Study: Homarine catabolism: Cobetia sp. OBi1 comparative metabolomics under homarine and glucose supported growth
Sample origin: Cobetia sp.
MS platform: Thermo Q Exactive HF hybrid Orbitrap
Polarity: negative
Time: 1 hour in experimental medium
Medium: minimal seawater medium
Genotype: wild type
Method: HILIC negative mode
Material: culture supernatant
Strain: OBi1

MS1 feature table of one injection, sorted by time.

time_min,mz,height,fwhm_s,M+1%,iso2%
9.44,111.019,1.1e5,15,-,-
9.44,201.077,1.1e5,27,-,-
9.44,127.025,1.1e5,16,-,-
9.44,258.922,6.6e4,6,-,-
9.44,401.148,5.5e4,9,-,-
9.46,120.056,4.4e5,18,-,-
9.46,406.903,1.1e5,50,-,-
9.46,199.074,6.6e4,8,-,-
9.47,148.051,3.7e5,22,-,-
9.47,221.024,3.4e5,13,-,-
9.47,301.998,1.9e5,16,-,-
9.47,379.976,1.8e5,14,-,-
9.47,146.072,1.6e5,23,-,-
9.47,149.046,1.2e5,16,-,-
9.47,210.079,1.1e5,14,-,-
9.47,165.078,1.0e5,11,-,-
9.47,203.093,1.0e5,11,-,-
9.47,161.083,8.8e4,8,-,-
9.47,89.013,7.5e4,13,-,-
9.49,253.087,1.5e5,111,-,-
9.49,195.906,1.3e5,34,-,-
9.49,79.956,1.1e5,20,-,-
9.50,159.067,3.4e5,12,-,-
9.50,157.051,3.3e5,23,-,-
9.50,147.067,2.6e5,10,-,-
9.50,172.062,1.5e5,20,-,-
9.50,116.025,1.3e5,13,-,-
9.50,146.035,1.3e5,16,-,-
9.50,183.067,1.2e5,17,-,-
9.50,174.078,1.1e5,7,-,-
9.50,388.114,1.1e5,12,-,-
9.50,239.140,1.0e5,12,-,-
9.50,185.083,8.9e4,25,-,-
9.50,135.067,8.5e4,10,-,-
9.50,82.960,7.4e4,4,-,-
9.52,171.067,3.9e5,12,-,-
9.52,133.051,3.1e5,27,-,-
9.52,122.035,2.3e5,9,-,-
9.52,186.078,2.1e5,23,-,-
9.52,198.078,1.9e5,18,-,-
9.52,108.056,1.2e5,28,-,-
9.52,315.033,8.4e4,9,-,-
9.52,203.056,6.0e4,6,-,-
9.52,100.003,6.0e4,12,-,-
9.54,66.009,2.0e5,16,-,-
9.54,90.009,1.7e5,30,-,-
9.54,117.018,1.1e5,18,-,-
9.54,184.063,8.6e4,10,-,-
9.54,215.083,7.6e4,11,-,-
9.55,68.024,6.0e4,8,-,-
9.57,136.936,7.2e4,21,-,-
9.57,123.942,6.0e4,7,-,-
9.58,121.051,4.1e5,23,-,-
9.58,77.969,1.9e5,217,-,-
9.58,87.019,1.6e5,18,-,-
9.58,156.056,7.1e4,5,-,-
9.60,283.630,8.5e4,87,-,-
9.60,133.040,8.0e4,25,-,-
9.61,117.091,9.3e4,14,-,-
9.63,139.937,5.9e4,7,-,-
9.64,199.007,8.2e4,10,-,-
9.64,135.035,7.5e4,15,-,-
9.64,221.155,5.0e4,11,-,-
9.66,154.087,5.1e4,8,-,-
9.67,227.139,1.1e5,35,-,-
9.67,96.056,1.1e5,25,-,-
9.67,165.078,1.1e5,5,-,-
9.67,113.024,6.1e4,10,-,-
9.67,127.050,5.4e4,5,-,-
9.69,131.036,4.2e5,4,-,-
9.69,118.050,8.8e4,13,-,-
9.69,152.046,6.6e4,19,-,-
9.69,122.967,6.1e4,14,-,-
9.72,293.892,1.1e5,65,-,-
9.72,288.910,8.1e4,46,-,-
9.74,63.961,7.5e4,7,-,-
9.75,168.050,8.6e4,8,-,-
9.77,229.018,2.3e5,11,-,-
9.77,114.004,1.5e5,9,-,-
9.78,129.030,7.9e4,10,-,-
9.78,143.071,7.3e4,6,-,-
9.78,497.174,5.7e4,11,-,-
9.80,152.035,6.2e4,17,-,-
9.81,227.140,1.1e5,17,-,-
9.81,337.907,5.7e4,12,-,-
9.83,141.001,3.5e5,54,-,-
9.83,165.040,1.0e5,30,-,-
9.83,128.034,7.6e4,19,-,-
9.86,157.051,4.2e5,12,-,-
9.86,150.067,3.7e5,15,-,-
9.86,133.051,3.6e5,16,-,-
9.86,147.067,2.6e5,14,-,-
9.86,90.009,2.2e5,14,-,-
9.86,198.078,2.2e5,13,-,-
9.86,173.083,1.9e5,10,-,-
9.86,160.051,1.7e5,9,-,-
9.86,210.079,1.6e5,8,-,-
9.86,89.013,1.5e5,7,-,-
9.86,200.094,1.3e5,10,-,-
9.86,202.073,1.3e5,9,-,-
